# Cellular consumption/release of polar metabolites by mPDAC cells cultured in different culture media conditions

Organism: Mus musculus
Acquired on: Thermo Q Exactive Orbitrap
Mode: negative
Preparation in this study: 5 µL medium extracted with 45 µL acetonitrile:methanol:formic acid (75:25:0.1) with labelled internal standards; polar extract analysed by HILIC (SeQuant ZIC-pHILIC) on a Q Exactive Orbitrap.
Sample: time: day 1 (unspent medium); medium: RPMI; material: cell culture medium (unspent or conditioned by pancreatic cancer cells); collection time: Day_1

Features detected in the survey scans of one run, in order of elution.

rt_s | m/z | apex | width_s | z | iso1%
115 | 855.672 | 1.2e5 | 7 | - | -
115 | 108.137 | 1.1e5 | 21 | - | -
115 | 261.090 | 1.0e5 | 7 | - | -
115 | 397.230 | 1.0e5 | 12 | - | -
115 | 75.796 | 9.9e4 | 7 | - | -
115 | 192.224 | 9.7e4 | 7 | - | -
115 | 74.253 | 8.8e4 | 9 | - | -
116 | 239.142 | 2.2e5 | 41 | - | -
116 | 282.254 | 2.0e5 | 17 | - | -
116 | 336.330 | 1.7e5 | 16 | - | -
116 | 796.626 | 1.7e5 | 10 | - | -
116 | 119.313 | 1.6e5 | 15 | - | -
116 | 421.303 | 1.5e5 | 16 | - | -
116 | 74.240 | 1.5e5 | 15 | - | -
116 | 98.847 | 1.5e5 | 13 | - | -
116 | 367.235 | 1.5e5 | 15 | - | -
116 | 232.615 | 1.4e5 | 19 | - | -
116 | 192.244 | 1.4e5 | 20 | - | -
116 | 755.663 | 1.4e5 | 24 | - | -
116 | 668.808 | 1.4e5 | 7 | - | -
116 | 168.752 | 1.4e5 | 19 | - | -
116 | 116.003 | 1.4e5 | 19 | - | -
116 | 384.525 | 1.3e5 | 16 | - | -
116 | 116.012 | 1.3e5 | 6 | - | -
116 | 104.414 | 1.3e5 | 16 | - | -
116 | 98.818 | 1.3e5 | 13 | - | -
116 | 146.693 | 1.3e5 | 17 | - | -
116 | 74.843 | 1.2e5 | 7 | - | -
116 | 138.073 | 1.1e5 | 6 | - | -
116 | 74.245 | 1.0e5 | 13 | - | -
116 | 105.986 | 1.0e5 | 14 | - | -
116 | 74.219 | 9.5e4 | 14 | - | -
116 | 85.204 | 9.5e4 | 12 | - | -
116 | 71.795 | 8.4e4 | 22 | - | -
117 | 294.403 | 2.1e5 | 9 | - | -
117 | 797.637 | 2.0e5 | 22 | - | -
117 | 353.218 | 1.8e5 | 17 | - | -
117 | 115.603 | 1.8e5 | 9 | - | -
117 | 437.251 | 1.7e5 | 7 | - | -
117 | 128.692 | 1.7e5 | 14 | - | -
117 | 294.400 | 1.6e5 | 20 | - | -
117 | 210.349 | 1.6e5 | 15 | - | -
117 | 96.978 | 1.5e5 | 138 | - | -
117 | 230.305 | 1.4e5 | 14 | - | -
117 | 107.594 | 1.3e5 | 15 | - | -
117 | 206.273 | 1.2e5 | 10 | - | -
117 | 138.016 | 1.2e5 | 7 | - | -
117 | 121.235 | 1.1e5 | 20 | - | -
117 | 130.846 | 1.1e5 | 20 | - | -
117 | 261.083 | 1.1e5 | 12 | - | -
117 | 82.637 | 1.0e5 | 19 | - | -
117 | 166.944 | 7.6e4 | 13 | - | -
118 | 613.547 | 2.3e5 | 14 | - | -
118 | 585.515 | 2.1e5 | 13 | - | -
118 | 159.485 | 2.0e5 | 8 | - | -
118 | 283.222 | 1.8e5 | 12 | - | -
118 | 88.799 | 1.7e5 | 12 | - | -
118 | 350.364 | 1.7e5 | 19 | - | -
118 | 216.295 | 1.7e5 | 13 | - | -
118 | 245.159 | 1.6e5 | 15 | - | -
118 | 250.851 | 1.6e5 | 19 | - | -
118 | 384.520 | 1.6e5 | 10 | - | -
118 | 94.773 | 1.5e5 | 9 | - | -
118 | 77.288 | 1.5e5 | 12 | - | -
118 | 136.086 | 1.5e5 | 15 | - | -
118 | 320.557 | 1.5e5 | 14 | - | -
118 | 188.418 | 1.5e5 | 15 | - | -
118 | 403.310 | 1.4e5 | 19 | - | -
118 | 227.529 | 1.4e5 | 15 | - | -
118 | 857.687 | 1.4e5 | 14 | - | -
118 | 86.409 | 1.4e5 | 12 | - | -
118 | 80.141 | 1.4e5 | 17 | - | -
118 | 193.542 | 1.3e5 | 8 | - | -
118 | 74.233 | 1.3e5 | 9 | - | -
118 | 287.175 | 1.3e5 | 17 | - | -
118 | 469.731 | 1.3e5 | 20 | - | -
118 | 109.794 | 1.3e5 | 17 | - | -
118 | 211.733 | 1.3e5 | 17 | - | -
118 | 152.924 | 1.2e5 | 21 | - | -
118 | 103.898 | 1.2e5 | 12 | - | -
118 | 150.205 | 1.2e5 | 19 | - | -
118 | 102.876 | 1.2e5 | 13 | - | -
118 | 312.355 | 1.2e5 | 13 | - | -
118 | 133.054 | 1.2e5 | 10 | - | -
118 | 340.995 | 1.1e5 | 16 | - | -
118 | 115.003 | 1.1e5 | 7 | - | -
118 | 206.084 | 1.1e5 | 9 | - | -
118 | 113.226 | 1.1e5 | 8 | - | -
118 | 179.925 | 1.0e5 | 22 | - | -
118 | 78.090 | 1.0e5 | 17 | - | -
118 | 74.244 | 9.9e4 | 10 | - | -
118 | 109.239 | 9.7e4 | 17 | - | -
118 | 73.602 | 9.6e4 | 17 | - | -
118 | 90.446 | 8.4e4 | 12 | - | -
119 | 423.938 | 2.2e5 | 20 | - | -
119 | 321.177 | 2.1e5 | 15 | - | -
119 | 271.289 | 1.9e5 | 16 | - | -
119 | 221.007 | 1.8e5 | 17 | - | -
119 | 469.739 | 1.8e5 | 8 | - | -
119 | 301.903 | 1.7e5 | 9 | - | -
119 | 133.055 | 1.7e5 | 12 | - | -
119 | 586.765 | 1.7e5 | 19 | - | -
119 | 184.703 | 1.6e5 | 17 | - | -
119 | 271.321 | 1.6e5 | 10 | - | -
119 | 98.839 | 1.5e5 | 10 | - | -
119 | 97.521 | 1.5e5 | 20 | - | -
119 | 360.117 | 1.4e5 | 19 | - | -
119 | 158.589 | 1.4e5 | 17 | - | -
119 | 254.238 | 1.4e5 | 14 | - | -
119 | 85.217 | 1.4e5 | 15 | - | -
119 | 98.835 | 1.3e5 | 17 | - | -
119 | 144.137 | 1.3e5 | 19 | - | -
119 | 115.602 | 1.3e5 | 19 | - | -
119 | 85.243 | 1.3e5 | 15 | - | -
119 | 152.011 | 1.2e5 | 16 | - | -
119 | 411.493 | 1.2e5 | 20 | - | -
119 | 99.418 | 1.2e5 | 20 | - | -
119 | 687.966 | 1.2e5 | 13 | - | -
119 | 117.436 | 1.1e5 | 19 | - | -
119 | 608.038 | 1.1e5 | 10 | - | -
119 | 87.592 | 1.0e5 | 14 | - | -
119 | 143.302 | 1.0e5 | 15 | - | -
119 | 436.947 | 1.0e5 | 12 | - | -
119 | 125.903 | 1.0e5 | 10 | - | -
119 | 70.629 | 9.9e4 | 13 | - | -
119 | 90.031 | 9.9e4 | 17 | - | -
119 | 85.232 | 9.8e4 | 14 | - | -
119 | 105.001 | 9.4e4 | 35 | - | -
120 | 303.235 | 2.2e5 | 16 | - | -
120 | 684.503 | 2.2e5 | 13 | - | -
120 | 337.208 | 2.2e5 | 12 | - | -
120 | 279.235 | 2.1e5 | 14 | - | -
120 | 159.599 | 1.7e5 | 15 | - | -
120 | 256.744 | 1.4e5 | 20 | - | -
120 | 149.317 | 1.4e5 | 12 | - | -
120 | 98.940 | 1.2e5 | 22 | - | -
120 | 85.251 | 1.2e5 | 14 | - | -
120 | 506.354 | 1.2e5 | 22 | - | -
120 | 165.602 | 1.1e5 | 19 | - | -
120 | 85.215 | 9.8e4 | 13 | - | -
120 | 93.007 | 9.4e4 | 20 | - | -
120 | 74.223 | 8.3e4 | 7 | - | -
122 | 433.159 | 2.0e5 | 16 | - | -
122 | 159.483 | 1.6e5 | 17 | - | -
122 | 253.219 | 1.5e5 | 20 | - | -
122 | 269.273 | 1.4e5 | 8 | - | -
122 | 313.167 | 1.3e5 | 9 | - | -
122 | 286.276 | 1.3e5 | 10 | - | -
122 | 89.206 | 1.2e5 | 15 | - | -
122 | 224.299 | 1.2e5 | 8 | - | -
122 | 74.230 | 1.2e5 | 8 | - | -
122 | 97.989 | 9.4e4 | 15 | - | -
122 | 74.213 | 8.0e4 | 5 | - | -
123 | 291.081 | 1.8e5 | 9 | - | -
123 | 92.470 | 1.5e5 | 20 | - | -
123 | 455.195 | 1.4e5 | 17 | - | -
123 | 237.872 | 1.2e5 | 21 | - | -
123 | 74.227 | 1.1e5 | 19 | - | -
123 | 74.236 | 9.7e4 | 13 | - | -
123 | 482.298 | 8.6e4 | 14 | - | -
124 | 255.108 | 2.2e5 | 12 | - | -
124 | 91.041 | 1.3e5 | 12 | - | -
125 | 373.299 | 1.4e5 | 19 | - | -
125 | 115.974 | 1.1e5 | 7 | - | -
125 | 582.346 | 1.1e5 | 23 | - | -
125 | 449.153 | 1.0e5 | 7 | - | -
125 | 88.795 | 8.3e4 | 8 | - | -
126 | 248.584 | 2.1e5 | 12 | - | -
126 | 377.203 | 1.4e5 | 7 | - | -
126 | 168.991 | 1.2e5 | 12 | - | -
126 | 124.002 | 6.9e4 | 12 | - | -
127 | 430.201 | 1.4e5 | 11 | - | -
127 | 269.141 | 1.4e5 | 9 | - | -
127 | 77.015 | 8.5e4 | 27 | - | -
127 | 499.296 | 8.1e4 | 18 | - | -
127 | 113.227 | 6.2e4 | 7 | - | -
127 | 332.907 | 5.1e4 | 12 | - | -
127 | 75.477 | 4.7e4 | 11 | - | -
129 | 604.330 | 1.4e5 | 14 | - | -
129 | 255.181 | 7.8e4 | 8 | - | -
130 | 499.359 | 1.7e5 | 16 | - | -
130 | 355.268 | 1.1e5 | 13 | - | -
130 | 181.055 | 9.7e4 | 8 | - | -
130 | 255.283 | 7.2e4 | 8 | - | -
130 | 906.709 | 7.1e4 | 11 | - | -
131 | 424.037 | 1.2e5 | 9 | - | -
131 | 80.012 | 1.1e5 | 249 | - | -
131 | 165.042 | 9.8e4 | 9 | - | -
131 | 464.237 | 7.5e4 | 9 | - | -
131 | 224.282 | 5.1e4 | 8 | - | -
131 | 115.989 | 4.7e4 | 15 | - | -
132 | 451.257 | 1.5e5 | 19 | - | -
132 | 159.545 | 1.4e5 | 12 | - | -
132 | 169.100 | 1.3e5 | 67 | - | -
132 | 335.039 | 1.1e5 | 9 | - | -
132 | 290.999 | 8.2e4 | 8 | - | -
132 | 159.485 | 7.9e4 | 11 | - | -
132 | 752.644 | 6.2e4 | 13 | - | -
132 | 371.062 | 4.8e4 | 8 | - | -
132 | 159.552 | 4.1e4 | 7 | - | -
